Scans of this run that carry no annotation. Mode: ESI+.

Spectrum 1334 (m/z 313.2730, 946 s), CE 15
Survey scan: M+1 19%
30-100%:
114.902	155.892	158.889	169.880	197.898	313.270
10-30%:
103.898	105.067	105.074	115.053	118.920	129.072	133.895	134.050	136.929	137.134	150.048	152.903	155.902	157.078	172.077	172.920	179.888	189.898	192.874	208.924	210.097	211.781	213.934	215.866	230.142	241.050	249.965	255.946	301.158	311.080

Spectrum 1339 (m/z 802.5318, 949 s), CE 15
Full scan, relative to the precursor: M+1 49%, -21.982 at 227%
30-100%:
184.073	619.459	619.473	620.465	743.459	802.530
10-30%:
121.839	146.982	620.480	621.477	621.492	744.464	745.471
0-10%:
123.046	137.842	140.928	147.072	169.994	175.812	195.794	211.143	220.229	231.880	251.102	457.196	500.697	532.598	568.211	597.488	622.474	622.489	743.440	744.450	745.459	745.489	760.267

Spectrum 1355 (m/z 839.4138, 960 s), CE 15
30-100%:
110.072	120.083	129.102	136.075	157.887	235.114	530.411	594.272	664.346	728.528	773.276	800.652	821.615	830.548	832.489
10-30%:
130.050	159.093	181.059	185.166	533.246	689.951	706.363	738.555	742.512	748.513	757.870	777.655	789.114	790.005	796.597	804.160	804.347	804.900	805.287	821.801	831.911

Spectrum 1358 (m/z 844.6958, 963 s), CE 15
30-100%:
110.072	120.081	129.104	136.074	136.079	186.125	240.131	628.783	657.812	677.351	688.382	708.644	711.313	724.846	753.194	771.614	777.396	779.917	784.979	789.768	803.060	803.073	803.312	804.255	813.056	814.298	815.146	815.866	821.219	827.205	830.800	834.437	836.056	837.247	840.304	841.422

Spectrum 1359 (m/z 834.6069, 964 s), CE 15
30-100%:
120.081	124.113	129.102	130.053	237.134	335.166	547.947	550.266	563.299	650.594	653.156	658.531	659.070	728.733	728.976	739.682	749.522	760.925	766.603	769.545	772.975	781.424	785.751	785.898	787.036	799.462	803.190	809.396	810.384	812.807	815.279	824.858	825.760	828.229	831.777	832.256

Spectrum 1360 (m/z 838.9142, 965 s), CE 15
30-100%:
110.069	110.073	120.082	129.102	591.537	659.975	681.003	691.729	713.362	714.977	720.422	726.047	727.113	752.013	755.261	758.269	761.834	762.227	771.736	775.119	777.334	778.165	787.031	793.960	816.862	817.943	821.547	821.612	822.123	824.234	826.284	829.330	830.655	832.032	833.224	834.824

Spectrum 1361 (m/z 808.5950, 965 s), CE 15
30-100%:
129.102	184.073	471.996	624.507	667.599	748.358	783.058
10-30%:
129.065	169.139	182.129	185.078	187.148	198.087	217.081	235.173	240.099	369.190	373.186	595.508	623.630	651.306	657.263	677.853	681.827	695.814	707.548	711.354	712.532	742.606	745.988	746.971	756.336	775.951	788.762	802.071	808.585

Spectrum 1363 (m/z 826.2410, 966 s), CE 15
30-100%:
129.104	245.760	720.796	755.070	774.589	786.655	797.408	810.596	816.072	816.944
10-30%:
105.849	110.071	130.893	136.075	143.822	259.257	268.287	374.025	380.140	453.086	477.062	487.538	645.475	645.489	651.635	658.136	702.717	713.690	723.705	733.406	772.665	782.024	794.061	798.997	818.244	821.231

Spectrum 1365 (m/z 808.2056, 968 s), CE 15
30-100%:
312.958
10-30%:
129.104	312.048	606.575	681.204	759.467	762.657	772.044	778.404	780.531	793.408	801.791
0-10%:
110.069	110.073	184.074	197.127	237.127	248.111	373.758	380.163	381.117	623.496	639.364	668.496	682.361	716.301	741.873	753.378	754.434	775.277	785.669	793.545	793.673	794.886	799.394	801.418

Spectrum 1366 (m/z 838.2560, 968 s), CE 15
30-100%:
129.103	291.698	639.687	644.485	681.534	740.076	744.978	756.896	771.256	788.605	791.065	793.524	794.153	807.695	824.533	826.766	828.819	830.062	830.287
10-30%:
146.061	169.098	281.120	412.188	425.226	443.349	484.200	621.299	661.984	667.306	689.598	708.574	716.688	730.382	732.793	771.853	833.125

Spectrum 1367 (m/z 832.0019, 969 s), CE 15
30-100%:
110.071	575.111	728.363	741.404	775.393	792.812	803.116	817.042	818.934	827.565
10-30%:
130.052	184.074	184.079	239.038	313.055	340.167	474.757	501.190	505.206	523.938	626.560	656.343	666.559	704.098	707.307	716.883	722.394	755.880	767.661	777.368	779.371	786.428	800.538	802.640	814.729	829.925

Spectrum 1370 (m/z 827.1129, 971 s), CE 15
30-100%:
110.071	120.080	136.018	146.983	154.052	189.089	191.800	238.118	240.130	314.219	368.972	400.181	455.725	485.762	522.747	541.771	618.006	637.791	645.468	645.496	646.497	682.877	707.716	718.323	723.352	758.099	761.638	762.413	778.355	779.915	796.416	797.603	808.115	811.146	822.224	824.814

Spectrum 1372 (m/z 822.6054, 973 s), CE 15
30-100%:
245.135	248.079	312.039	342.144	355.830	397.008	401.181	543.942	558.193	562.747	563.608	583.119	592.919	629.292	682.050	688.129	688.583	705.791	707.104	707.842	711.848	721.437	721.695	731.161	739.992	743.338	748.143	750.728	753.867	763.454	767.048	774.369	775.680	784.367	793.981	810.840

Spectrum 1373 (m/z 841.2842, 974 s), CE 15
30-100%:
110.073	171.117	298.169	306.706	309.192	348.207	365.153	369.211	380.119	399.218	410.255	460.758	474.255	498.254	538.926	542.256	620.983	645.769	656.824	657.183	665.047	679.298	688.297	731.352	738.387	746.047	750.039	755.886	778.999	781.387	794.034	807.882	812.468	816.400	832.887	836.872

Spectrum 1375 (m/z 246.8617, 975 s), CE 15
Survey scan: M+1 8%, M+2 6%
30-100%:
101.121	112.881	115.042	127.881	128.871	130.078	130.161	132.905	144.917	149.905	159.054	167.918	172.865	184.100	188.914	189.069	204.829	228.177	232.272	236.008
10-30%:
102.953	107.845	111.866	111.895	116.932	118.920	129.119	129.877	136.063	144.868	152.901	156.864	158.024	169.864	190.932	211.998

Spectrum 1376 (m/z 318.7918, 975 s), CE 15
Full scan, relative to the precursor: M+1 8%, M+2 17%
30-100%:
128.872	172.861	246.807
10-30%:
116.930	144.863	144.869	145.867	149.844	156.890	162.834	167.081	172.868	174.881	187.842	188.846	188.862	209.128	226.834	228.799	232.840	246.799	259.844	262.857	263.311	263.863	274.803	289.043
0-10%:
116.934	129.878	161.014	171.867	180.096	186.804	197.824	235.153	239.804

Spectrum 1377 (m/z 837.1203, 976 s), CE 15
30-100%:
129.103	169.093	336.886	392.109	454.442	474.224	555.772	562.284	599.707	663.524	729.531	729.809	736.666	761.237	768.406	772.846	778.959	779.384	789.888	799.025	809.172	816.906	830.620	832.660
10-30%:
145.062	399.243	446.178	456.896	472.736	556.191	711.501	712.565	727.633	732.717	743.819	744.031

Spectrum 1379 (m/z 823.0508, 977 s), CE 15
30-100%:
100.996	130.051	141.065	227.048	232.790	304.110	396.189	473.713	475.264	486.588	487.225	516.057	520.253	543.499	543.538	553.618	558.230	572.100	582.456	591.250	599.500	602.499	622.486	665.852	678.174	686.394	697.476	700.363	703.719	712.690	730.563	738.614	771.978	778.368	788.387	807.482

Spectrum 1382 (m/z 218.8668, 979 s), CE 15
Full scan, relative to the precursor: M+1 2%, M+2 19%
30-100%:
107.047	112.083	113.072	127.050	128.876	128.909	132.906	136.018	143.133	153.173	162.908	164.866

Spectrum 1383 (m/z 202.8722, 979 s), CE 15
30-100%:
130.905	144.867	144.872

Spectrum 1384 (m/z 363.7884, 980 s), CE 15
30-100%:
172.862	274.801	318.789
10-30%:
111.008	127.862	128.872	173.867	173.874	174.023	185.238	187.819	194.846	199.794	202.805	202.863	204.834	206.820	216.798	218.868	228.796	228.802	229.802	232.795	246.802	246.809	246.995	273.111	273.786	273.794	274.938	290.794
0-10%:
127.878	135.054	245.806	262.859	285.191

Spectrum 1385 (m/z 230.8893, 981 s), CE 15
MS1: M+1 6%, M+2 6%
30-100%:
112.899	132.904	133.903	150.916	163.911	206.818
10-30%:
118.923	132.908	132.993	143.861	148.914	148.920	149.907	152.903	156.894	213.172

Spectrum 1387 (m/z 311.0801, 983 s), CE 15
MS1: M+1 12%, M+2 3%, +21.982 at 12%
30-100%:
112.898	127.868	127.892	142.871	153.069	154.905	154.917	178.076	190.829	198.920	204.831	205.842	206.840	206.848	209.868	209.875	210.867	210.875	210.883	212.832	214.826	215.983	227.885	228.940	229.878	233.836	239.827	243.801	248.970	250.815	250.842	262.763	268.853	270.788	290.013	306.770

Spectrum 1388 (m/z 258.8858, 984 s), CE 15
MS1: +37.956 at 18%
30-100%:
128.872	144.866	172.864
10-30%:
111.868	127.867	128.869	129.882	129.905	173.864	173.871	223.846
0-10%:
100.933	112.048	126.879	126.948	127.863	127.879	128.000	128.101	129.078	129.872	130.868	131.100	132.885	143.872	143.915	145.875	161.857	162.880	163.058	170.868	174.866	188.863	189.995	207.875	226.080

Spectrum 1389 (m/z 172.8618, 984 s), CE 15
30-100%:
112.956	149.548

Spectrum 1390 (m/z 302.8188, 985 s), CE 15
30-100%:
112.898	113.887	128.874	128.895	129.875	132.901	144.868	156.887	172.861	173.868	174.905	186.848
10-30%:
116.073	129.879	145.052	145.874	160.886	168.849	174.880	174.898	175.867	196.824	200.808	202.835	206.828	216.885	217.864	218.817	220.828	220.865	223.843	242.801	244.790	244.913	264.890	271.932

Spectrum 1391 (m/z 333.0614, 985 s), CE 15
30-100%:
127.864	128.873	132.903	137.003	166.877	172.864	187.826	187.832	188.839	189.845	189.852	203.837	204.833	204.838	205.843	207.856	216.845	248.847	249.831	265.075	276.835
10-30%:
124.985	170.994	179.010	181.100	200.075	213.838	221.846	233.831	233.836	236.905	255.295	255.305	276.842	276.856	300.738

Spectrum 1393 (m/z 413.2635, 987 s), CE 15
30-100%:
136.064	137.063	204.832	205.841	243.761	259.763	260.765	261.770	265.804	265.813	283.818	284.818	311.811	317.281	321.160	355.802
10-30%:
142.995	190.933	200.808	204.827	230.292	230.894	244.784	259.776	261.776	263.774	265.866	280.761	282.792	299.265	301.141	320.764	327.804	333.760	334.771	362.864

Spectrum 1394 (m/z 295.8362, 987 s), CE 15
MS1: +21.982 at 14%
30-100%:
111.871	118.944	171.861	173.870	185.121	204.836
10-30%:
100.932	102.949	109.944	113.966	127.868	128.872	132.916	137.965	146.938	153.933	165.059	170.863	170.872	184.928	187.846	188.839	189.865	193.971	194.824	203.829	207.846	209.870	214.908	220.882	221.836	250.843	251.061	257.812	258.811	291.023

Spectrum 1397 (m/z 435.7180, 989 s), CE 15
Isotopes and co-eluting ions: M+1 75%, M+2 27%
30-100%:
172.861	172.866	228.795	244.773	246.807	260.768	274.804	288.757	290.798	378.760
10-30%:
136.064	148.058	188.840	200.799	204.830	222.851	246.774	258.774	276.763	280.774	288.767	289.796	290.771	290.780	290.792	304.757	306.771	314.734	318.229	318.793	324.165	329.758	332.957	340.720	378.788	389.071

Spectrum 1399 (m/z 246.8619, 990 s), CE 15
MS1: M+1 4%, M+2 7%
30-100%:
128.871	132.906	144.870	149.905	172.859	175.874	188.907	190.870	196.873	201.859	245.181
10-30%:
126.070	127.861	133.985	146.882	168.917	172.866	173.185	182.907	185.943	193.118	217.972

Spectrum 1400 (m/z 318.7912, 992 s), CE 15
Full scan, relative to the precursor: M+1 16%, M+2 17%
30-100%:
128.873	172.862
10-30%:
144.868	156.889	162.833	171.863	174.881	200.801	215.782	218.869	221.090	228.794	230.805	244.865	255.131
0-10%:
113.889	116.931	127.867	164.832	171.870	174.970	180.980	190.878	194.842	200.203	212.071	214.837	216.840	227.817	244.791	246.807	262.855	266.794	271.798	274.799	281.087

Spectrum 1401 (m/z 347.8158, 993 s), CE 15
30-100%:
136.062	156.891	204.831
10-30%:
174.897	183.821	185.833	200.828	204.836	205.832	206.829	213.832	216.850	222.841	230.839	236.818	239.811	253.312	256.986	256.996	263.721	274.825	285.798	293.818	310.852
0-10%:
118.968	184.829	187.830	213.826	220.829	228.800	248.295	268.101	272.301	275.752	275.828	287.770

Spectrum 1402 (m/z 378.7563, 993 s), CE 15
30-100%:
110.987	123.077	123.997	132.907	144.866	144.872	172.860	183.893	186.811	188.863	189.844	200.811	201.044	204.832	212.903	218.071	222.786	222.841	238.027	240.273	244.778	244.798	245.180	245.311	247.782	250.825	254.285	259.761	260.787	272.793	284.297	305.783	318.324	333.146	335.170	359.030

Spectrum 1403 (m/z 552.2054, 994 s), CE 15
30-100%:
143.088	213.889	217.957	246.804	267.050	276.764	293.227	325.121	345.665	347.824	368.778	371.131	379.809	386.184	390.072	390.666	391.151	393.673	405.686	407.212	448.864	450.690	451.702	457.703	462.652	483.960	495.680	496.686	500.151	510.253	516.173	516.187	517.185	518.191	518.206	537.330

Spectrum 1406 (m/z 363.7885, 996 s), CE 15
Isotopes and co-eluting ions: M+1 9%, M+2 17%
30-100%:
119.091	172.862	173.870	228.795	229.801	269.282	272.776	274.798
10-30%:
104.910	128.870	136.060	137.067	174.000	178.070	187.140	187.842	193.031	202.866	204.127	208.844	215.790	228.825	229.808	231.800	234.791	241.044	257.305	261.312	275.796	282.930	308.752	309.838	316.049	318.788	353.710	361.761

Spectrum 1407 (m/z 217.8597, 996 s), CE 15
30-100%:
111.896	147.902	178.332

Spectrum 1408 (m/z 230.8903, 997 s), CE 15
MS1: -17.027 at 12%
30-100%:
132.905	148.907	202.078
10-30%:
130.906	133.105	150.914	221.834

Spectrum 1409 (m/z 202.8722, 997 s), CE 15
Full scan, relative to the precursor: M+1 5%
30-100%:
144.866

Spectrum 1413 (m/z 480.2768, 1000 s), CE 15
30-100%:
129.907	131.047	131.085	136.931	164.928	176.153	185.139	187.113	199.153	200.801	206.066	229.195	245.773	258.019	260.790	275.727	301.733	302.270	309.248	310.786	317.729	322.818	324.785	329.743	329.756	332.833	345.730	347.811	356.264	387.197	388.195	393.926	402.982	410.046	416.769	461.706

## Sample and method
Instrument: Waters SYNAPT G2-S
